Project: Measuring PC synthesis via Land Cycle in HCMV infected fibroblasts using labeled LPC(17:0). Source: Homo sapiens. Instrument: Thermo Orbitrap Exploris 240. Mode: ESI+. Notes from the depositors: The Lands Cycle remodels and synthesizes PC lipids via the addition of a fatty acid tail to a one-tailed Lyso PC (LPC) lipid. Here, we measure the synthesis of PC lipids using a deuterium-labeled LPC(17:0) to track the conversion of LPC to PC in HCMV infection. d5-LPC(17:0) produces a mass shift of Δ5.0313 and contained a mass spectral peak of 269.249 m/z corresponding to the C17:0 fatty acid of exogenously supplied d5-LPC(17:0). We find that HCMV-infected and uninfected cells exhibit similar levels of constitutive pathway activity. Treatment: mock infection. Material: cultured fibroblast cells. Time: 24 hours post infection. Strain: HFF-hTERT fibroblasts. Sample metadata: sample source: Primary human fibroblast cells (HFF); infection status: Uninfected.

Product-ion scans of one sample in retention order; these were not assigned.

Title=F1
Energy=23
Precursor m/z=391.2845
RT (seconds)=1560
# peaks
310.1755 -> 12
243.1407 -> 15
237.1517 -> 12
228.9656 -> 38
202.0779 -> 100
53.8921 -> 13

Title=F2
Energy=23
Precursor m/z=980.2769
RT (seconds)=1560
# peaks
950.1211 -> 45
922.2525 -> 34
572.0866 -> 36
426.4228 -> 36
380.2376 -> 38
377.7151 -> 31
365.8602 -> 34
203.0821 -> 31
202.0780 -> 100

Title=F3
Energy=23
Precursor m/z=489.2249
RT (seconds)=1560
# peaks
269.9083 -> 17
264.7236 -> 17
202.1967 -> 16
202.0779 -> 100
86.0213 -> 18

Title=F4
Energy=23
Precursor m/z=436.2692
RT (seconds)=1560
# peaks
333.1047 -> 16
227.0598 -> 17
202.0775 -> 100
191.3717 -> 15
165.2329 -> 15
152.4526 -> 17
79.6437 -> 15
63.7548 -> 14
61.5187 -> 15

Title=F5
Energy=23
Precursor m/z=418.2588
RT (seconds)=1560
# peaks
416.0644 -> 20
222.9071 -> 16
202.0776 -> 100
137.8378 -> 15
128.9371 -> 18
75.9056 -> 17
64.0905 -> 17

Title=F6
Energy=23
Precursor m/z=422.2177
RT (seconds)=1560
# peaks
203.0823 -> 24
202.0777 -> 100
160.1262 -> 16
148.1296 -> 20
132.0133 -> 19
53.9476 -> 16

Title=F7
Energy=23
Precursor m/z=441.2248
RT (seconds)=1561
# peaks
441.2242 -> 100
297.8916 -> 4
188.1529 -> 3
137.8734 -> 4
60.0707 -> 4

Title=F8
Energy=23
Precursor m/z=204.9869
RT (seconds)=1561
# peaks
204.9867 -> 100
202.0658 -> 28
190.7977 -> 13
160.8227 -> 13
160.0471 -> 13
88.9782 -> 23
66.0119 -> 14

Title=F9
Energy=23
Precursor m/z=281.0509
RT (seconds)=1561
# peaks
281.0515 -> 100
86.0423 -> 26
51.0496 -> 24

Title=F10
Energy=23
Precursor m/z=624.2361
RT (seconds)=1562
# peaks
586.6728 -> 57
359.1072 -> 42
318.9165 -> 54
202.0892 -> 100
153.2024 -> 44
140.8409 -> 56
67.0189 -> 52

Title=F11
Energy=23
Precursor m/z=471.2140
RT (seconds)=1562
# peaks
471.2136 -> 100
315.3164 -> 16
269.0013 -> 14
206.0932 -> 14
193.1997 -> 12
92.9570 -> 12
73.9368 -> 13

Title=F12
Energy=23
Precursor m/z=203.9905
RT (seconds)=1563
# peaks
203.9906 -> 100
111.9606 -> 16
78.0865 -> 15
47.9532 -> 15

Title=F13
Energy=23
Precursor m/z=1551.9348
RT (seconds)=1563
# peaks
1536.8452 -> 62
1378.4463 -> 60
686.8586 -> 52
332.0264 -> 57
308.2858 -> 52
228.9638 -> 100
223.3047 -> 56
182.4719 -> 48
174.1491 -> 48

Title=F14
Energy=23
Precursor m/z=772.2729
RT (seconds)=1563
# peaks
491.1299 -> 47
342.3304 -> 50
202.0894 -> 100
184.0338 -> 45
173.9358 -> 51
166.1853 -> 49
114.1100 -> 53
90.9765 -> 59

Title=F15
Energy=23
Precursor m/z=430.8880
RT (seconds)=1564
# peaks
429.2273 -> 21
361.0274 -> 39
360.0321 -> 28
323.7887 -> 19
228.9653 -> 100
210.8870 -> 17
147.9565 -> 20
90.0346 -> 18
78.0305 -> 20

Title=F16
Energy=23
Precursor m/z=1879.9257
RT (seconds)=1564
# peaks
1831.7418 -> 70
813.4219 -> 53
750.1545 -> 51
479.9357 -> 58
465.7556 -> 57
442.9917 -> 48
388.4448 -> 56
259.2515 -> 48
202.0893 -> 100
170.8607 -> 54

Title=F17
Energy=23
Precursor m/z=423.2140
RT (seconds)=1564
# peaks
423.2141 -> 100
202.0894 -> 11
89.6366 -> 6
86.3492 -> 6
81.6981 -> 6
78.3033 -> 7
75.9435 -> 6
69.2417 -> 6
65.7502 -> 6
52.5773 -> 7

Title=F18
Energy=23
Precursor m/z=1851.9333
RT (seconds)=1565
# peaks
670.1807 -> 91
638.8504 -> 100
286.9653 -> 92
262.1658 -> 85

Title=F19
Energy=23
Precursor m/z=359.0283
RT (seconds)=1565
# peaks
349.2327 -> 83
334.8587 -> 98
276.9370 -> 89
225.9939 -> 85
200.1732 -> 89
88.9783 -> 100

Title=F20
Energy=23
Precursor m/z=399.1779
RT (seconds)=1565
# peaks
399.1777 -> 100
261.9601 -> 3
257.1788 -> 3
203.8763 -> 2
137.8179 -> 2
129.1061 -> 2

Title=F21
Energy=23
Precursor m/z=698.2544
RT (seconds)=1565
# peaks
449.8076 -> 56
417.7132 -> 58
374.6512 -> 51
350.0418 -> 54
219.2699 -> 55
202.0893 -> 100
188.0106 -> 50

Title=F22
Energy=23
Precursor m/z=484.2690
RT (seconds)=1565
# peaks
484.2747 -> 100
366.3981 -> 30
343.1952 -> 30
303.1385 -> 27
303.1154 -> 27
245.8543 -> 31
228.9660 -> 29
133.9680 -> 33
74.9403 -> 25

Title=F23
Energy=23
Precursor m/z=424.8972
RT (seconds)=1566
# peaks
372.0687 -> 56
352.8605 -> 67
266.1176 -> 78
258.7996 -> 66
233.2125 -> 65
228.9699 -> 100
201.1099 -> 72
185.1709 -> 63
162.1443 -> 58
132.8668 -> 62
108.9025 -> 60
74.0403 -> 61
56.9077 -> 59

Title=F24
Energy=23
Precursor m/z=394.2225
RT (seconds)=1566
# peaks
391.8916 -> 91
241.8246 -> 82
88.9783 -> 100
60.0066 -> 76
54.9940 -> 78

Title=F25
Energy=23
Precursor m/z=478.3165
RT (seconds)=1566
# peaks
392.4517 -> 49
296.7000 -> 50
289.7105 -> 48
277.9658 -> 54
268.0038 -> 50
228.9606 -> 100
100.9603 -> 50
89.0826 -> 49
78.8724 -> 49

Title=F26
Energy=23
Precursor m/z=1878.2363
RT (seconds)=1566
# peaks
1244.9325 -> 72
1226.1379 -> 88
1116.0963 -> 85
672.2694 -> 100
595.9392 -> 73
426.0623 -> 73
312.3058 -> 74
228.9660 -> 71
220.1223 -> 65
175.4878 -> 72

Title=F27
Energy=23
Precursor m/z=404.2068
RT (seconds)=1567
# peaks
339.5567 -> 82
152.2653 -> 78
140.5676 -> 81
126.4874 -> 84
121.4772 -> 100
86.1531 -> 83
81.5148 -> 81
78.5043 -> 89
74.1920 -> 81
68.8848 -> 80
68.3604 -> 77
65.9983 -> 76
59.0929 -> 91
58.9150 -> 76

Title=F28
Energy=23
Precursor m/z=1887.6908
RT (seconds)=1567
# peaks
1842.0953 -> 62
1003.2413 -> 55
733.3119 -> 58
617.6714 -> 51
585.2161 -> 50
499.1045 -> 57
495.5443 -> 51
202.0893 -> 100
175.3519 -> 61

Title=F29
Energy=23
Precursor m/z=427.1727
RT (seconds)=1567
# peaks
427.1701 -> 100
238.7069 -> 21
202.0893 -> 39
158.6699 -> 21
86.9447 -> 18
83.7002 -> 19
80.3044 -> 18
79.4084 -> 22
79.3335 -> 16
62.7844 -> 19
57.3375 -> 18

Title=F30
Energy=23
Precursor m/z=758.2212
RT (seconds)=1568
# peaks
526.7247 -> 5
503.1075 -> 52
502.5914 -> 5
473.0447 -> 6
471.1816 -> 5
429.0893 -> 70
415.0370 -> 39
359.0282 -> 39
355.0694 -> 43
341.0191 -> 13
315.9474 -> 5
299.0614 -> 100
295.1037 -> 13
283.1338 -> 5
281.0509 -> 33
239.0948 -> 25
227.1686 -> 5
225.0434 -> 10
223.0646 -> 5
221.0845 -> 16
216.7998 -> 4
167.0554 -> 8
149.0448 -> 9
88.9782 -> 6

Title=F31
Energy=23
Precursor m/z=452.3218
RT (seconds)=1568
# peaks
389.7524 -> 45
371.8210 -> 49
202.0893 -> 100
71.9803 -> 48

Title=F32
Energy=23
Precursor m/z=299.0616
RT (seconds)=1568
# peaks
202.0893 -> 100
117.9052 -> 62
115.0194 -> 63
56.0869 -> 69

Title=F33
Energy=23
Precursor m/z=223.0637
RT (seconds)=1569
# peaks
223.0637 -> 100
202.0893 -> 28
149.9811 -> 17
68.0955 -> 14

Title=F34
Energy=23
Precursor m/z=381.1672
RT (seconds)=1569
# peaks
381.1668 -> 100
351.9650 -> 6
344.1109 -> 5
277.0779 -> 6
114.1435 -> 6

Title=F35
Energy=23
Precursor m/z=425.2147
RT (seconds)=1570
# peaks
425.2166 -> 100
374.6550 -> 27
369.2157 -> 22
350.9130 -> 24
338.2736 -> 34
280.0477 -> 23
263.0587 -> 29
228.9688 -> 28
218.1844 -> 23
201.1701 -> 22
198.8438 -> 26
162.9422 -> 24
108.9293 -> 25

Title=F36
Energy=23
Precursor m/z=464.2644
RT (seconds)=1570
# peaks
369.2790 -> 98
215.8963 -> 91
147.1371 -> 100
121.1259 -> 96

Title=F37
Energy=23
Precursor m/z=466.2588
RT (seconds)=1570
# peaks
419.2334 -> 90
322.9745 -> 100
192.9689 -> 94
124.9717 -> 94
116.9286 -> 98

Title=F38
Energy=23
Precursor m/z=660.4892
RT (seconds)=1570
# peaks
543.4403 -> 68
472.0695 -> 79
448.9739 -> 71
215.0671 -> 100
178.0250 -> 67
110.1474 -> 70

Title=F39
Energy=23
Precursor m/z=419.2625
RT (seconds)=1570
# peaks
363.8647 -> 64
202.0893 -> 100
72.1029 -> 61
55.9328 -> 56

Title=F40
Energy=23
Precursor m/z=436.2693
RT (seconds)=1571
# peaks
230.8598 -> 62
228.9616 -> 100
205.0897 -> 73
198.0511 -> 63
186.9592 -> 67
179.0662 -> 65
171.0010 -> 71
100.1029 -> 65
65.0448 -> 71
63.0234 -> 86
